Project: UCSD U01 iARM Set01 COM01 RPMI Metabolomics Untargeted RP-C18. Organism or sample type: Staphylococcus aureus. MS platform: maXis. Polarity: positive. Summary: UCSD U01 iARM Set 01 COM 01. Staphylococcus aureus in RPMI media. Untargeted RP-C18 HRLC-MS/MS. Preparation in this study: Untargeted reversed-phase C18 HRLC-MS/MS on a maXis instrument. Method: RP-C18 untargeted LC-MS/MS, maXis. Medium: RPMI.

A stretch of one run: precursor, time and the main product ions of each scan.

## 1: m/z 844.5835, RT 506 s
up to 5%: 186.134 505.334 | 5 to 25%: 233.176 | over 60%: 844.585

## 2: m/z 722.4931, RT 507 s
up to 5%: 440.196 720.490 | 5 to 25%: 439.203 496.274 497.272 552.335 553.340 609.401 665.459 686.441 719.495 719.996 | 25 to 60%: 608.397 663.457 664.458 | over 60%: 495.267 551.331 607.391 685.435

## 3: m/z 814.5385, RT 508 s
5 to 25%: 87.049 | over 60%: 814.538

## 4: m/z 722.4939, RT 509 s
up to 5%: 117.096 497.284 553.336 719.992 720.488 | 5 to 25%: 439.205 496.273 552.332 609.399 664.459 665.460 686.442 719.487 | 25 to 60%: 495.267 551.330 608.398 663.454 | over 60%: 607.391 685.437

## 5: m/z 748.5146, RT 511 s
up to 5%: 608.404 664.459 | 5 to 25%: 157.127 495.263 551.322 607.398 663.458 | over 60%: 748.516

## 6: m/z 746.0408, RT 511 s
25 to 60%: 552.340 607.388 663.445 | over 60%: 157.128

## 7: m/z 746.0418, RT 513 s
over 60%: 607.399 663.436

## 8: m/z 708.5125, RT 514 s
5 to 25%: 439.207 496.266 497.283 552.331 608.398 609.384 664.462 704.973 705.475 705.801 | 25 to 60%: 495.269 551.334 607.392 663.457 | over 60%: 706.150 706.482 706.820

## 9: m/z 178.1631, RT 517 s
up to 5%: 120.083 136.110 | 5 to 25%: 134.101 135.109 148.116 150.128 162.133 | 25 to 60%: 178.162 | over 60%: 149.124

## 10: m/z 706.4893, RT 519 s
up to 5%: 374.103 | 5 to 25%: 117.096 223.069 224.068 233.183 355.072 356.068 357.060 359.032 495.270 551.330 607.392 663.458 664.461 704.463 704.974 | over 60%: 706.485

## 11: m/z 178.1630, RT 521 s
5 to 25%: 134.100 135.109 148.117 150.128 | 25 to 60%: 178.163 | over 60%: 149.125

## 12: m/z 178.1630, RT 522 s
5 to 25%: 134.101 135.106 148.116 150.129 | 25 to 60%: 178.163 | over 60%: 149.124

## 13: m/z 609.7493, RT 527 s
up to 5%: 429.288 | 5 to 25%: 117.097 606.412 | over 60%: 609.749

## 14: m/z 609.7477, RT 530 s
up to 5%: 117.095 233.179 380.248 | over 60%: 609.748

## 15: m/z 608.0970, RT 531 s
25 to 60%: 81.036 233.179 331.213 467.315 487.326 | over 60%: 117.095 605.423

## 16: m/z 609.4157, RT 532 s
up to 5%: 117.096 175.137 186.129 | over 60%: 609.415

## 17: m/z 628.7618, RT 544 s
up to 5%: 117.095 233.180 299.061 300.063 322.208 356.073 357.068 447.292 | 5 to 25%: 175.138 223.068 285.011 355.071 | over 60%: 628.764

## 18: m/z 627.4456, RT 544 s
5 to 25%: 115.080 117.096 175.140 215.149 223.070 233.182 285.012 299.058 313.203 355.080 356.075 357.072 371.102 371.242 625.047 625.322 | over 60%: 624.033

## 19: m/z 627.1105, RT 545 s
5 to 25%: 223.067 225.048 285.015 355.070 623.970 625.044 | 25 to 60%: 117.096 175.139 | over 60%: 624.034

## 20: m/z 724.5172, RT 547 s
25 to 60%: 107.973 233.177 313.199 | over 60%: 117.096

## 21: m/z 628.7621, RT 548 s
up to 5%: 117.096 157.106 175.134 223.067 233.179 285.014 299.065 300.067 313.202 356.083 357.067 359.030 360.020 390.258 621.419 626.535 | 5 to 25%: 355.074 | over 60%: 628.763

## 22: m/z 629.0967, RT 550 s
up to 5%: 80.954 81.036 117.095 175.135 223.070 233.180 285.010 299.065 301.067 355.073 356.076 357.072 359.028 371.245 409.779 505.339 | over 60%: 629.097

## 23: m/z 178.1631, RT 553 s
up to 5%: 135.109 | 5 to 25%: 134.100 150.128 162.131 | 25 to 60%: 148.117 178.163 | over 60%: 149.125

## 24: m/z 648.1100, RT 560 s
up to 5%: 128.148 389.250 610.423 646.430 | 5 to 25%: 117.096 609.422 | 25 to 60%: 608.424 | over 60%: 648.109

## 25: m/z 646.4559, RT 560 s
5 to 25%: 107.973 117.101 175.136 233.180 313.201 609.414 | over 60%: 608.425

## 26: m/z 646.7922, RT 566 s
5 to 25%: 608.436 | 25 to 60%: 81.037 90.983 186.127 313.204 389.254 429.286 487.326 505.336 | over 60%: 117.097 175.138 233.180

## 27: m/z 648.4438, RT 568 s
up to 5%: 117.095 371.239 380.247 389.267 447.296 467.304 487.323 608.425 646.427 646.925 | 5 to 25%: 175.136 | over 60%: 648.442

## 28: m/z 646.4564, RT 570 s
5 to 25%: 215.146 218.924 273.191 380.749 641.439 | 25 to 60%: 158.970 175.138 186.129 216.925 226.957 233.178 371.241 389.250 505.337 | over 60%: 117.095

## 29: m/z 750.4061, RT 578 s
up to 5%: 693.346 709.265 711.293 713.379 | 5 to 25%: 216.925 226.956 712.381 | 25 to 60%: 710.385 711.380 | over 60%: 709.382

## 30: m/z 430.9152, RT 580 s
up to 5%: 311.298 365.107 | 5 to 25%: 429.316 | 25 to 60%: 226.954 | over 60%: 90.982 158.968

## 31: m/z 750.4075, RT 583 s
up to 5%: 226.953 693.359 713.384 | 5 to 25%: 712.383 | 25 to 60%: 710.384 711.380 | over 60%: 709.382

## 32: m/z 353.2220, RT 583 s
up to 5%: 189.117 254.143 | 5 to 25%: 124.092 149.094 231.146 | 25 to 60%: 148.092 | over 60%: 230.143

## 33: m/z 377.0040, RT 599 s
5 to 25%: 115.963 133.973 190.966 250.875 294.837 296.869 306.863 314.875 321.830 322.835 324.845 328.850 332.852 334.846 347.855 370.869 | 25 to 60%: 311.830 312.837 329.842 352.857 | over 60%: 330.849
